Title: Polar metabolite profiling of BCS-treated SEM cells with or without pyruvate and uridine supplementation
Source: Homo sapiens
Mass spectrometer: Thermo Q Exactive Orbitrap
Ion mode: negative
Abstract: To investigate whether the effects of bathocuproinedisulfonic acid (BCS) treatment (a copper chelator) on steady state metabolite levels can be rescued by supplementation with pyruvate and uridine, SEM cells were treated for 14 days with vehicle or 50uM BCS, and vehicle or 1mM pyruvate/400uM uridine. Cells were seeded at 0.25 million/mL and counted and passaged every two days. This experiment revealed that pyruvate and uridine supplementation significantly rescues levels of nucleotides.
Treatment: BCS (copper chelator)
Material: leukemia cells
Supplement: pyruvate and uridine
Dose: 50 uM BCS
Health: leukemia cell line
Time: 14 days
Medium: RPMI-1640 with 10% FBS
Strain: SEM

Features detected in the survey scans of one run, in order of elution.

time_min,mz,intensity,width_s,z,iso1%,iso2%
11.80,198.954,8.6e4,37,-,-,-
11.80,614.151,7.4e4,9,1,25,-
11.80,111.045,7.0e4,69,-,-,-
11.80,145.087,6.2e4,43,-,-,-
11.82,611.148,1.8e5,13,1,25,10
11.83,588.076,1.7e5,10,-,-,-
11.83,246.062,1.6e5,9,1,11,-
11.83,276.072,1.5e5,9,1,16,-
11.83,137.036,1.1e5,35,-,-,-
11.83,201.040,8.0e4,11,-,-,-
11.83,228.051,6.5e4,8,-,-,-
11.83,278.998,5.9e4,26,-,-,-
11.85,245.078,2.7e5,10,-,-,-
11.85,617.155,2.6e5,9,-,-,-
11.85,197.912,1.4e5,9,-,-,-
11.85,198.064,7.9e4,6,-,-,-
11.85,215.056,7.4e4,14,-,-,-
11.85,142.051,6.0e4,29,-,-,-
11.88,452.082,9.2e4,10,1,36,-
11.88,208.937,5.6e4,11,-,-,-
11.90,317.063,2.6e5,10,-,-,-
11.90,239.060,3.0e5,509,-,-,-
11.90,204.999,1.9e5,12,-,-,-
11.90,468.958,1.0e5,5,1,21,-
11.90,145.123,6.0e4,46,-,-,-
11.93,408.046,9.4e4,14,-,-,-
11.95,391.032,2.2e5,14,-,-,-
11.95,216.909,2.0e5,11,-,-,-
11.95,118.942,1.4e5,14,-,-,-
11.95,415.030,1.3e5,8,-,-,-
11.95,261.073,1.1e5,11,-,-,-
11.95,247.057,7.8e4,8,-,-,-
11.95,317.936,7.5e4,10,-,-,-
11.98,123.999,1.1e6,38,-,-,-
11.98,89.024,9.1e5,9,1,5,-
11.98,194.928,5.5e5,8,-,-,-
11.98,409.043,4.0e5,15,1,15,-
11.98,272.992,2.6e5,9,-,-,-
11.98,138.971,2.1e5,11,-,-,-
11.98,492.932,1.4e5,9,-,-,-
11.98,252.915,1.0e5,5,-,-,-
11.98,98.956,7.8e4,9,-,-,-
11.98,125.097,6.9e4,74,-,-,-
11.98,272.041,6.2e4,11,-,-,-
11.98,288.987,5.7e4,7,-,-,-
12.01,463.004,3.4e5,7,1,14,-
12.01,108.004,2.6e5,29,-,-,-
12.01,174.937,1.2e5,9,-,-,-
12.01,362.084,1.1e5,9,-,-,-
12.01,564.952,8.9e4,13,-,-,-
12.01,252.960,8.6e4,16,-,-,-
12.01,142.014,6.8e4,17,-,-,-
12.01,196.923,6.3e4,6,-,-,-
12.01,390.036,6.3e4,13,-,-,-
12.01,137.940,5.9e4,64,-,-,-
12.03,602.907,1.8e5,12,1,18,22
12.03,186.004,1.6e5,14,-,-,-
12.03,78.959,8.9e4,15,-,-,-
12.05,365.036,6.6e5,12,1,16,-
12.05,381.048,1.5e5,11,1,17,-
12.05,392.903,8.2e4,14,1,23,-
12.06,216.015,6.5e5,11,-,-,-
12.06,251.961,6.1e5,15,2,18,-
12.06,442.017,4.2e5,12,-,-,-
12.06,402.995,3.9e5,17,-,-,-
12.06,124.016,3.7e5,11,-,-,-
12.06,123.009,2.1e5,14,-,-,-
12.06,363.037,1.5e5,10,-,-,-
12.06,493.946,1.3e5,8,1,33,-
12.06,111.020,1.2e5,23,-,-,-
12.06,293.051,1.1e5,12,-,-,-
12.06,364.991,8.6e4,5,-,-,-
12.06,233.030,6.7e4,5,-,-,-
12.06,624.890,6.0e4,16,-,-,-
12.08,108.004,2.6e5,8,-,-,-
12.08,125.024,1.7e5,15,-,-,-
12.08,526.911,1.2e5,11,1,23,21
12.08,520.908,1.0e5,14,-,-,-
12.10,290.967,1.6e5,12,-,-,-
12.11,372.971,3.9e5,14,1,14,6
12.11,371.974,1.2e5,13,-,-,-
12.11,375.038,1.0e5,11,-,-,-
12.11,159.103,9.7e4,69,-,-,-
12.11,153.990,8.3e4,6,-,-,-
12.11,112.012,7.4e4,12,-,-,-
12.11,450.948,6.5e4,11,-,-,-
12.11,130.051,5.3e4,8,-,-,-
12.13,351.057,1.9e5,10,1,16,-
12.13,415.955,8.4e4,13,-,-,-
12.16,111.009,1.3e6,31,-,-,-
12.16,87.009,3.9e5,194,-,-,-
12.16,294.993,3.5e5,13,-,-,-
12.16,212.989,1.3e5,14,-,-,-
12.16,293.997,8.8e4,15,-,-,-
12.16,141.056,6.1e4,69,-,-,-
12.19,143.108,9.7e5,28,-,-,-
12.19,338.989,2.7e5,20,1,15,-
12.19,207.015,2.2e5,14,-,-,-
12.19,154.003,9.8e4,8,-,-,-
12.19,135.045,8.5e4,75,-,-,-
